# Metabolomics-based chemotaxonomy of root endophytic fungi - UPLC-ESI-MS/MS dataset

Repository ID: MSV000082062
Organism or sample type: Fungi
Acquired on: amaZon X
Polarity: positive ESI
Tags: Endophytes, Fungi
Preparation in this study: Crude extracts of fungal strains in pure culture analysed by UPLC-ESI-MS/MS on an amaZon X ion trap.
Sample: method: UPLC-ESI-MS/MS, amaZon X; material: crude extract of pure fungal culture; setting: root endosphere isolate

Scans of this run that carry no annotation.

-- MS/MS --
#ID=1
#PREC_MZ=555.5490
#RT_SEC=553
m/z;height
285.3034;31
507.7598;31
510.0925;31
511.2296;36
532.2162;34
535.7939;40
536.2728;63
537.2947;70
538.2194;100
539.2395;73

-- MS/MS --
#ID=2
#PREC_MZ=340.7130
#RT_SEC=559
m/z;height
155.1185;100
156.1351;8
186.2017;62
198.1468;4
200.1874;23
293.9869;4
299.1031;4
323.1138;6
323.9591;4
325.2718;4

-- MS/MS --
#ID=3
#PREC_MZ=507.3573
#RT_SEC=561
m/z;height
360.2448;23
394.1411;32
408.1741;25
409.1819;11
462.2756;18
479.2197;61
480.2368;13
489.2074;100
490.1774;21
491.1914;11

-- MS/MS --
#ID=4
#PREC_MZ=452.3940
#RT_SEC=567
m/z;height
311.2414;100
312.2148;22
313.1940;4
391.1687;6
434.2171;92
435.1693;21

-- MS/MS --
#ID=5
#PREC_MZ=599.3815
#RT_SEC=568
m/z;height
504.0713;29
552.0561;48
553.0579;37
555.2753;100
558.1360;27
564.8995;29
580.2379;39
581.1975;78
582.2626;65
583.2833;36

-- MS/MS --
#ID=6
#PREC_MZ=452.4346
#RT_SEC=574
m/z;height
311.2633;34
312.2711;9
391.1833;4
434.2051;100
435.1901;17

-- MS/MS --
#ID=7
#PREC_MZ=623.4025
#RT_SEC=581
m/z;height
369.1135;36
423.1400;99
477.2473;54
478.2629;12
495.2353;46
496.1420;15
551.1591;95
552.1597;12
569.2020;100
570.1735;13

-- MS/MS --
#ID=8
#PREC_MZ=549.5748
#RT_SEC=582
m/z;height
343.1702;100
344.1967;18
392.1517;10
393.1526;78
394.1136;16
395.1102;6
533.2552;11

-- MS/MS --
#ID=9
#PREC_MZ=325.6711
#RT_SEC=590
m/z;height
109.1431;29
121.1439;45
122.1453;38
135.1423;65
136.1346;29
149.0442;44
151.0820;28
233.2388;75
265.8967;29
310.3175;100

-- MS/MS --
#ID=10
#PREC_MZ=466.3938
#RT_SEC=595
m/z;height
325.2903;100
326.2722;22
405.2095;5
448.2544;76
449.2295;18

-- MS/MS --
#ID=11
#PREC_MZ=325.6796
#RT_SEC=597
m/z;height
107.0857;36
109.1258;33
121.0976;24
135.0817;100
149.1902;76
162.9991;27
186.0926;35
233.2076;24
251.2072;22
253.0845;24

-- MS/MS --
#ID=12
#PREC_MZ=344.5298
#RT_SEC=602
m/z;height
102.1128;56
120.1161;100
199.1468;4
211.8342;3
240.0532;6
282.2719;4
283.1782;5
298.1467;4
298.3677;12
300.3069;48

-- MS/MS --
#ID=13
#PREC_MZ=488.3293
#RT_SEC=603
m/z;height
239.1873;3
371.1756;6
427.2025;93
428.2046;16
429.1996;6
445.2190;100
446.2324;26
447.1797;4
469.2500;6
470.2752;7

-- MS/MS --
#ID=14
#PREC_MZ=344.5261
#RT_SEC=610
m/z;height
102.0929;14
120.1534;27
184.2034;33
186.2001;100
187.2070;24
202.2115;7
240.1622;11
300.3119;20
325.0905;6
342.3469;27

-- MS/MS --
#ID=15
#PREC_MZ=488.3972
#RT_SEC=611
m/z;height
359.1486;22
360.0703;4
427.1775;64
428.1819;9
445.1994;61
446.1896;14
469.1313;6
470.3716;7
471.2384;100
472.2848;28

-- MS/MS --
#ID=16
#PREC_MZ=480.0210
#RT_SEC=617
m/z;height
339.2987;100
340.2234;24
460.1970;4
461.2602;15
462.2236;11

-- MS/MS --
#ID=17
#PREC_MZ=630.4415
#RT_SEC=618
m/z;height
208.0910;22
209.1050;4
226.0867;10
306.0508;29
325.3044;26
326.2919;5
612.2346;100
613.2069;22
614.2684;3

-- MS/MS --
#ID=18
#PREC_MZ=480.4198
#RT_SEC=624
m/z;height
339.2627;45
340.2406;13
419.1359;4
462.2405;100
463.2251;17

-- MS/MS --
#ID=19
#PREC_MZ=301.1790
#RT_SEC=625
m/z;height
110.9913;11
170.9290;13
241.0534;10
244.1472;11
244.9984;100
246.1783;18
253.2409;11
255.0218;32
282.2722;9
282.9281;9

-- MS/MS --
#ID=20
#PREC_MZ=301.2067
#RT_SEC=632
m/z;height
199.1161;16
200.1502;21
245.0551;100
254.9906;16
264.2256;20
272.9590;15
279.7093;29
281.1378;27
282.2881;22
289.1782;14

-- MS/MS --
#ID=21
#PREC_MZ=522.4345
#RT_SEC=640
m/z;height
184.0817;10
198.0538;22
305.0855;32
365.1182;11
423.2361;8
478.2850;8
503.1723;21
504.3125;100
505.3386;32
507.3604;9

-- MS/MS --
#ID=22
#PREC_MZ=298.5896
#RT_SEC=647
m/z;height
115.8655;18
159.1781;12
226.2666;3
238.1780;11
243.2393;6
261.0843;14
270.3030;38
279.2297;100
280.1155;17

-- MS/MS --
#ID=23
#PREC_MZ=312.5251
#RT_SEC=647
m/z;height
172.1783;100
179.0219;6
242.9280;8
255.2099;7
263.1319;8
278.2718;8
283.2097;5
293.0807;6
294.1967;8
295.3683;5

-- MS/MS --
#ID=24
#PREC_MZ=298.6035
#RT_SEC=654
m/z;height
142.0840;51
164.1154;60
171.0218;39
173.0844;66
197.9287;70
223.1473;22
259.0513;29
263.3027;38
268.3344;100
279.2446;70

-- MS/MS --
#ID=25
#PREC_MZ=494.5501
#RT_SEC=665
m/z;height
353.3065;40
354.2723;9
433.2226;6
476.2379;100
477.2058;19
478.2547;3

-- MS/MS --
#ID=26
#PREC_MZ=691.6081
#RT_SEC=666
m/z;height
228.1304;17
257.1492;15
355.1182;28
468.3207;20
555.2052;46
567.1535;29
634.7617;100
635.2102;44
635.7732;32
682.2633;21

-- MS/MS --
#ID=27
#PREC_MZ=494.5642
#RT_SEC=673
m/z;height
279.2750;3
353.3054;56
354.3013;13
433.1795;5
475.2375;8
475.7619;5
476.2565;100
477.2361;22

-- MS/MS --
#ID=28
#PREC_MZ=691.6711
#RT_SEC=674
m/z;height
550.2746;27
571.3576;31
634.7817;91
635.2351;38
672.3232;42
673.3343;44
674.2684;52
687.3373;100
689.2540;50
689.4636;24

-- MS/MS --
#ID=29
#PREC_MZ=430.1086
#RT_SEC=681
m/z;height
311.3076;100
312.2867;24
412.2495;34
413.2059;16

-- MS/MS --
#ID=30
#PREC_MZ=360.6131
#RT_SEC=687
m/z;height
268.2999;100
269.3112;22
341.0485;4
341.3578;11

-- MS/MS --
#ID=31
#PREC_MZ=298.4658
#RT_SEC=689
m/z;height
125.1156;34
137.1720;34
225.1497;31
233.1159;35
263.1270;36
268.2172;80
278.2401;28
279.1828;100
280.1469;61
281.1639;40

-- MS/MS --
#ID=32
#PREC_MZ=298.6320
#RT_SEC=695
m/z;height
130.9279;23
151.0522;22
190.0533;30
236.8980;33
238.7440;49
239.1789;52
241.2434;33
245.2155;43
262.0845;39
279.2054;100

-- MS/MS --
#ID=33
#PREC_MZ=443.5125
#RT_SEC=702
m/z;height
261.0576;61
301.1593;13
311.2473;100
312.2799;16
325.2577;84
326.3054;17
407.1030;14
424.2253;25
425.2206;68
426.1742;25

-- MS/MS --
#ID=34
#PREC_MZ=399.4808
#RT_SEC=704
m/z;height
200.1337;20
217.0719;40
299.1369;25
311.3214;100
341.2714;19
352.0543;31
352.3871;24
357.1424;22
380.2523;97
381.2382;43

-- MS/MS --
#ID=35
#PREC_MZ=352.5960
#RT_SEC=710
m/z;height
187.1132;3
299.2233;6
317.2487;15
318.2968;4
334.2545;8
335.2681;100
336.2479;26

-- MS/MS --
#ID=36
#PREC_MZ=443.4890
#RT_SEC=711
m/z;height
261.0292;25
311.3430;57
317.1456;19
361.0995;27
363.3254;19
423.2866;22
424.4527;20
425.3203;100
426.2254;57
427.3058;19

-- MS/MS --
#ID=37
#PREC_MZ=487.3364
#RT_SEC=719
m/z;height
305.1071;74
346.2493;55
426.4615;34
427.1339;34
467.3252;56
468.3098;61
469.1775;100
470.2328;44
471.3145;40
481.5858;30

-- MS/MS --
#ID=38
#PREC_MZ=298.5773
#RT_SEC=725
m/z;height
147.1154;13
156.0531;12
210.0530;15
215.0843;14
237.0594;11
250.1472;14
250.8031;15
254.2444;100
278.8972;22
280.1827;30

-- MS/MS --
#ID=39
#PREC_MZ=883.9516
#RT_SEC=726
m/z;height
472.2360;16
579.2614;11
739.3901;19
740.3914;9
811.4548;100
812.4409;57
813.4877;14
863.5068;9
865.4621;20
866.4684;12

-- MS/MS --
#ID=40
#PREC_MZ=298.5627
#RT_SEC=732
m/z;height
128.9906;100
133.0529;38
199.1782;47
227.1851;45
241.2715;54
246.9281;43
255.0850;53
256.2718;40
257.0529;38
279.2646;49

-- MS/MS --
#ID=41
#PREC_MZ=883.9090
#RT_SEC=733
m/z;height
472.2623;15
579.2438;10
739.3995;20
740.3698;11
811.4688;100
812.4155;53
813.4283;16
839.3942;7
865.4985;17
866.4550;12

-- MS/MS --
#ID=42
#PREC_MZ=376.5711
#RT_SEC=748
m/z;height
188.0219;20
209.0238;24
249.1700;57
250.0963;100
255.2587;51
331.0972;21
356.4197;36
357.2076;25
358.2103;35
360.1467;22

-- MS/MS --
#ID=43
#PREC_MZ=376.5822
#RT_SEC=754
m/z;height
137.1466;38
209.0222;46
210.9594;51
249.1139;100
250.0970;51
269.1815;51
279.1942;59
322.7407;32
354.3872;43
357.1705;32

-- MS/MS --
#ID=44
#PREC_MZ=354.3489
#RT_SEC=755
m/z;height
111.1032;15
235.1114;14
300.0952;15
301.2866;32
318.2626;13
319.2971;100
335.2759;36
336.2919;98
337.1404;20
337.3293;11

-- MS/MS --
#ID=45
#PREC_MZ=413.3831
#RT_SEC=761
m/z;height
182.1284;7
214.1002;22
215.1042;9
259.0607;9
371.1891;8
384.2496;13
394.2083;100
394.4852;15
395.2662;47
396.2475;10

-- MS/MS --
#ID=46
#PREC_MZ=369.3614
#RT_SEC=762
m/z;height
113.1391;18
213.0746;28
277.7096;23
324.3393;100
325.3592;39
327.0058;48
349.3255;26
350.3132;23
352.1535;18
352.3839;42

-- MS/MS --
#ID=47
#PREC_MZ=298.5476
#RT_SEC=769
m/z;height
144.1156;21
145.0218;17
149.0844;22
183.1574;39
213.0707;25
239.0950;18
243.0220;20
261.1467;20
279.2145;100
280.2105;30

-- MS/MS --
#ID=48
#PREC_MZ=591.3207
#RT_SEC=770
m/z;height
411.3627;100
412.3644;31
429.3262;20
430.3760;9

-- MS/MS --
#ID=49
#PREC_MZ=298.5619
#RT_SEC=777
m/z;height
119.0214;42
149.0533;43
175.0531;100
187.0430;45
187.2130;37
227.0837;49
242.0620;52
254.8343;41
269.1158;69
283.2097;50

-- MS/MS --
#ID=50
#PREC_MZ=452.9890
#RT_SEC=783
m/z;height
295.1148;22
309.1473;45
310.3823;14
312.3428;100
313.3516;29
325.1511;30
411.1937;41
413.2267;52
432.3502;15
433.4021;10

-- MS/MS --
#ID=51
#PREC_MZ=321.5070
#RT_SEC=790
m/z;height
121.0168;8
123.1019;7
125.0207;7
135.1241;15
162.8972;10
205.1510;13
207.2294;6
233.0168;6
261.2026;13
303.2282;100

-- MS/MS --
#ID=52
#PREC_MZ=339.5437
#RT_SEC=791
m/z;height
155.1938;10
177.2009;12
209.0662;20
213.1299;10
256.1852;14
302.8053;19
303.2826;29
304.1591;23
321.2828;100
322.2651;14

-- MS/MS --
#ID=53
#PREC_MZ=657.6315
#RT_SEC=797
m/z;height
303.0288;8
319.1943;69
320.2834;12
375.2104;100
376.2107;9
408.2715;9
458.0660;11
459.2580;8
639.2801;19
640.8007;8

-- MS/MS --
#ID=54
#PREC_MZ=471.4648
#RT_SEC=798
m/z;height
214.1184;40
233.1156;56
305.0649;62
392.2678;41
424.2629;44
452.2328;59
453.2108;89
454.3670;100
455.3542;75
469.4158;38

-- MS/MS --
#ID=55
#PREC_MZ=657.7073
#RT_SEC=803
m/z;height
319.1988;100
375.1442;100
387.2246;16
446.3878;16
459.1601;17
469.4177;16
575.2476;18
599.3137;20
639.1913;18
641.4799;23

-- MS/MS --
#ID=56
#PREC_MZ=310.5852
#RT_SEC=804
m/z;height
111.1485;9
125.1076;10
135.1756;14
149.1245;14
163.1678;16
177.1207;11
275.2500;96
276.2415;14
293.2386;100
294.2159;22

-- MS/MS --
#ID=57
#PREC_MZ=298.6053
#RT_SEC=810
m/z;height
134.1151;55
153.0844;60
177.1780;100
181.0842;61
225.0292;52
227.1465;73
252.7718;54
268.2403;53
279.8342;80
281.1157;80

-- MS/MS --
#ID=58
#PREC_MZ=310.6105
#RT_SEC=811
m/z;height
123.1158;12
135.1236;16
141.0665;9
149.1476;17
163.1400;11
205.1875;10
268.2757;8
275.2344;100
276.2536;8
293.2740;98

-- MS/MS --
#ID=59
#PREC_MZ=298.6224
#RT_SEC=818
m/z;height
136.9583;22
159.1158;19
203.0842;100
209.2406;20
240.9905;38
268.3030;42
269.2724;30
271.0835;18
279.2309;67
281.0843;59

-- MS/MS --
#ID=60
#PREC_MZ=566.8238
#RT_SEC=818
m/z;height
341.2788;74
342.3174;18
385.7959;8
387.2461;100
387.6991;42
388.2078;53
388.6876;17
389.2035;8
415.1834;8
507.1859;9
